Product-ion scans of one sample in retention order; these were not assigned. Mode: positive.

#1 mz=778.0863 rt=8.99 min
         mz  norm. int.
     87.042          22
    175.133          12
    203.128          10
    227.200         100
    228.200          12
    228.930           9
    229.141          11
    236.961          10
    243.939          13
    255.229          22
    297.931          10
    349.955          10
    405.311          12
    541.985          16
    561.973          19
    579.979          10
    581.963          10
    693.993          95
    694.996          14
    736.057          14
    774.571          11
    778.084          50

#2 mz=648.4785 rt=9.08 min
         mz  norm. int.
    101.096          12
    115.074          11
    115.112          60
    117.091          71
    118.094           5
    135.093           4
    159.139          10
    171.140           9
    173.153         100
    174.156          15
    175.133          51
    176.136           5
    191.168           4
    231.196          27
    233.176          30
    249.209           4
    291.215          29
    292.219           7
    349.267          27
    407.301           7
    465.340           9
    483.357           5

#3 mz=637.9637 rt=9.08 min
         mz  norm. int.
    101.097          28
    115.109          77
    117.089          44
    133.085          15
    173.151         100
    175.131          25
    214.153          17
    231.193          63
    232.197          15
    233.175          17
    255.160          16
    272.187          13
    307.252          15
    359.258          13
    387.271          18
    389.246          17
    488.340          14
    505.360          14
    563.382          15
    603.410          12
    605.457          16
    637.961          51

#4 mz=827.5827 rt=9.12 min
         mz  norm. int.
     97.066           4
    107.087           6
    117.092           7
    118.096           4
    166.094           5
    171.136           3
    175.116           3
    175.142           4
    194.168           5
    222.138           4
    227.197           3
    233.172           6
    235.129           3
    255.135           3
    265.215           6
    351.170           4
    426.286           3
    593.360           4
    661.447           4
    670.494           4
    825.628           4
    827.584         100

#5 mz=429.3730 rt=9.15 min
         mz  norm. int.
    109.068          19
    136.086          22
    151.114          22
    165.090         100
    166.097          18
    167.101          16
    179.107          19
    179.173          17
    197.113          16
    203.126          43
    207.065          11
    219.172          10
    221.187          13
    233.203          12
    268.207          11
    317.239          12
    395.208          12
    409.364          14
    412.364          11
    427.293          28
    427.382          17
    429.376          77

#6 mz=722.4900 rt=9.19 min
         mz  norm. int.
    175.131           4
    227.205           3
    251.048          10
    327.076          39
    383.142          23
    384.141           7
    385.143           4
    439.201          54
    440.207          19
    441.207           5
    495.265          66
    496.272          25
    497.274           5
    551.326          56
    552.328          19
    553.326           9
    607.390          57
    608.395          19
    609.403           7
    663.453         100
    664.453          54
    665.454          11

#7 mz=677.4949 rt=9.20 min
         mz  norm. int.
    101.095           8
    115.073          10
    115.111          43
    117.089          53
    118.092           5
    173.154         100
    174.159          15
    175.131          50
    176.137           5
    231.196          21
    232.197           6
    233.174          48
    234.180           6
    251.181           4
    289.237           6
    291.216          21
    292.214           4
    349.256          15
    350.260           9
    407.305          11
    523.386           7
    657.477           4

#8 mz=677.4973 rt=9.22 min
         mz  norm. int.
    101.095           3
    115.073          10
    115.111          49
    116.116           3
    117.090          50
    173.153         100
    174.157          10
    175.132          38
    176.138           5
    231.160           4
    231.193          20
    232.190           4
    233.173          37
    234.179           4
    291.216          22
    349.260          12
    350.263           7
    367.265           4
    407.301           9
    425.311           4
    465.340           6
    523.384           4

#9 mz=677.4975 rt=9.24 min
         mz  norm. int.
    101.096           6
    115.074           5
    115.112          52
    117.090          55
    118.096           6
    173.120           6
    173.153         100
    174.156           8
    175.132          46
    231.159           5
    231.196          27
    233.175          33
    234.178           7
    249.205           6
    289.235           4
    291.215          18
    292.219           7
    349.255           9
    407.299          10
    425.309           6
    465.338           5
    523.386           7

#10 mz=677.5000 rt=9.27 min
         mz  norm. int.
     97.103           7
     99.077           6
    101.097           9
    115.110          32
    117.091          53
    135.099           5
    173.153         100
    174.157          10
    175.131          45
    231.194          26
    232.196           9
    233.175          43
    234.175           6
    241.214           5
    289.237           8
    291.215          27
    331.241           6
    349.261          18
    407.295          10
    425.311           6
    465.342           5
    483.348           5

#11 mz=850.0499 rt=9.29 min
         mz  norm. int.
    117.091          15
    175.131           9
    176.133           2
    231.157           2
    233.174          11
    247.004           2
    291.217           5
    319.943           3
    320.920           2
    349.253           4
    407.308           2
    451.967           2
    465.331           2
    543.967           3
    563.964           4
    655.975           3
    675.986           7
    695.990           2
    807.999         100
    809.002          16
    810.012           3
    850.047          48

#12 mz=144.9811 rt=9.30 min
         mz  norm. int.
    121.965          81
    144.979         100

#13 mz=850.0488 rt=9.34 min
         mz  norm. int.
    115.076           3
    117.091          12
    175.130           5
    176.135           3
    199.169           3
    204.161           3
    233.175          11
    236.961           3
    246.921           3
    262.191           3
    291.214           7
    299.922           3
    451.955           3
    465.340           5
    543.959           3
    563.977           4
    655.959           4
    675.974          11
    807.998         100
    809.003          17
    810.013           5
    850.047          50

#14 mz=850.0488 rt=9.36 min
         mz  norm. int.
    115.074           3
    117.090          10
    175.136           8
    203.131           2
    227.198           5
    233.175          11
    236.962           3
    255.230           6
    291.216           5
    299.926           3
    319.934           3
    328.965           2
    359.948           2
    451.948           3
    523.955           2
    543.959           2
    563.957           5
    675.983           7
    808.002         100
    809.001          18
    810.011           3
    850.048          54

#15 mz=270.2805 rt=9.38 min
         mz  norm. int.
    158.156          29
    166.072          21
    183.093           5
    191.151          30
    193.090          28
    210.150          19
    270.284         100

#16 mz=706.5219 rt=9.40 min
         mz  norm. int.
    101.096          11
    115.073          16
    115.111          68
    116.115          12
    117.090          44
    159.137           8
    173.153         100
    174.155          13
    175.132          51
    231.159           5
    231.195          26
    233.173          52
    234.182           8
    249.202           5
    289.235          11
    291.217          24
    307.249           5
    349.257          13
    407.296          10
    465.344           6
    523.396           5
    581.414           6

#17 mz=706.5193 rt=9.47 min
         mz  norm. int.
    101.096          14
    115.075           9
    115.111          63
    117.090          67
    118.090          10
    157.119           7
    159.137           9
    173.152         100
    174.158          27
    175.133          58
    227.204          12
    231.158          11
    231.195          35
    233.172          47
    249.205           9
    291.214          25
    292.225           9
    349.256           9
    407.301          11
    408.312           8
    465.343          13
    581.422           7

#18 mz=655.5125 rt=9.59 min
         mz  norm. int.
     87.038          15
    173.152          35
    175.139          22
    203.128          14
    224.064          11
    227.127          17
    233.172          22
    255.235          20
    281.232          22
    283.260          14
    289.252          14
    309.222          19
    312.282          13
    313.155          13
    335.227          20
    339.105          13
    369.273          14
    386.236          20
    439.365          40
    652.571          11
    653.501          19
    655.511         100

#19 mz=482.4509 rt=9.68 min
         mz  norm. int.
     95.081          13
     97.097          14
    153.153          12
    161.085          10
    203.124          11
    225.245          11
    226.207         100
    226.224         100
    227.215          60
    244.220          49
    245.206          13
    254.247          39
    271.161          13
    272.267          13
    273.260          10
    282.268          10
    282.288          14
    283.294           9
    300.293          11
    365.196           8
    438.154           9
    447.333          14

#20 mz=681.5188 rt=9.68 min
         mz  norm. int.
    118.052          11
    206.152           9
    213.039           9
    243.890          10
    262.863           8
    264.247          11
    264.277          13
    267.105          11
    274.171          13
    281.248           8
    294.304           9
    305.274          12
    401.091           8
    401.124           9
    597.943          16
    640.042           9
    664.649           8
    678.444          11
    679.420           8
    679.448           9
    679.515          12
    681.526         100

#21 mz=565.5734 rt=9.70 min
         mz  norm. int.
    109.103           9
    181.106           6
    225.154           9
    246.123           6
    253.267           7
    264.256           6
    267.222           7
    281.289          24
    281.351           7
    282.277         100
    283.282          21
    299.308           6
    300.298           6
    309.327          26
    310.309          68
    311.258           7
    311.308          25
    327.332          15
    349.275           7
    462.367           6
    520.142           6
    563.375           6

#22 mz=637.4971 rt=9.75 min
         mz  norm. int.
    123.079           7
    149.087           6
    189.113           7
    194.094           5
    218.151           7
    220.141           7
    237.233           7
    253.221           6
    255.159           7
    256.244           4
    269.120           6
    294.836           7
    321.240          10
    334.158           5
    361.313           5
    423.362          10
    547.299           5
    618.616           6
    634.528           5
    635.370           5
    635.533           5
    637.506         100

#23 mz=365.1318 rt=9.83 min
         mz  norm. int.
    107.085          15
    113.063          12
    124.088          21
    133.069          19
    151.099          14
    163.103          12
    163.144          13
    170.143           9
    178.132           4
    251.051          13
    293.208          14
    345.237           4
    347.179          10
    365.136         100

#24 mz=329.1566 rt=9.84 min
         mz  norm. int.
     98.978          48
    205.126         100
    225.219          64
    255.102          58
    259.169          81
    269.138          57
    293.196          63
    308.944          73
    311.202          63
    313.168          73
    327.243          55

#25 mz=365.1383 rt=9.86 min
         mz  norm. int.
    115.106          10
    162.066           6
    163.064           8
    173.153          10
    196.042           3
    203.122          16
    259.140          10
    260.086          12
    307.216          10
    312.377           3
    335.270           9
    345.167           7
    346.070           7
    347.188           7
    363.165           9
    363.317          11
    365.139         100

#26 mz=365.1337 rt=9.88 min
         mz  norm. int.
    204.110           4
    207.013           3
    243.092           6
    305.270           5
    307.196           5
    313.227           5
    347.315           2
    349.231           7
    361.082           2
    363.170           4
    363.250           7
    363.286           4
    365.138         100

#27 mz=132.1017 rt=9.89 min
         mz  norm. int.
     86.099          55
    114.130           5
    121.959          19
    132.105         100

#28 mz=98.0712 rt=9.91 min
         mz  norm. int.
     97.062          12
     98.070         100

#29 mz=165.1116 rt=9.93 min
         mz  norm. int.
    124.083           9
    125.081           4
    148.092           7
    149.078           2
    165.109         100

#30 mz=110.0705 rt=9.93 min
         mz  norm. int.
    109.071          18
    110.071         100
    110.113          13

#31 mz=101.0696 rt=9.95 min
         mz  norm. int.
    100.563           4
    101.006          12
    101.073         100
    101.111          11
    101.178           6
    101.199           4

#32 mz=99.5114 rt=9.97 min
         mz  norm. int.
     87.002          35
     88.001          40
     90.942          35
     97.005         100

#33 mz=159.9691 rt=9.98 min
         mz  norm. int.
     97.969          15
    113.963          33
    114.956          15
    115.988           9
    119.951          22
    122.077          29
    128.945          26
    130.970          14
    131.969          36
    133.977          21
    142.948          16
    144.000          16
    159.967         100

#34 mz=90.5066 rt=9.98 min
         mz  norm. int.
     83.997          44
     87.003         100
     88.002          72

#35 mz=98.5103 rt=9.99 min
         mz  norm. int.
     77.998          20
     87.002         100
     88.003          24
     90.951          19
     92.942          17
     96.002          23
     97.006          19

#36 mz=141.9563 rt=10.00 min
         mz  norm. int.
     84.955           4
     84.967           3
     90.953           8
     96.972           6
     97.973          59
     98.970           4
    100.948           5
    102.960           4
    112.966           4
    113.967          79
    114.990           4
    115.966           8
    115.988          12
    117.952           4
    117.963           5
    118.947           7
    118.972           4
    126.976           4
    130.972           2
    131.980         100
    132.975           7
    133.978           2

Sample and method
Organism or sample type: Homo sapiens
Instrument: maXis
Preparation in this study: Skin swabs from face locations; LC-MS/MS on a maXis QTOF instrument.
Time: day 1, 4 hours after first use
Material: facial skin swab
Treatment: Colgate facial cleanser
Study: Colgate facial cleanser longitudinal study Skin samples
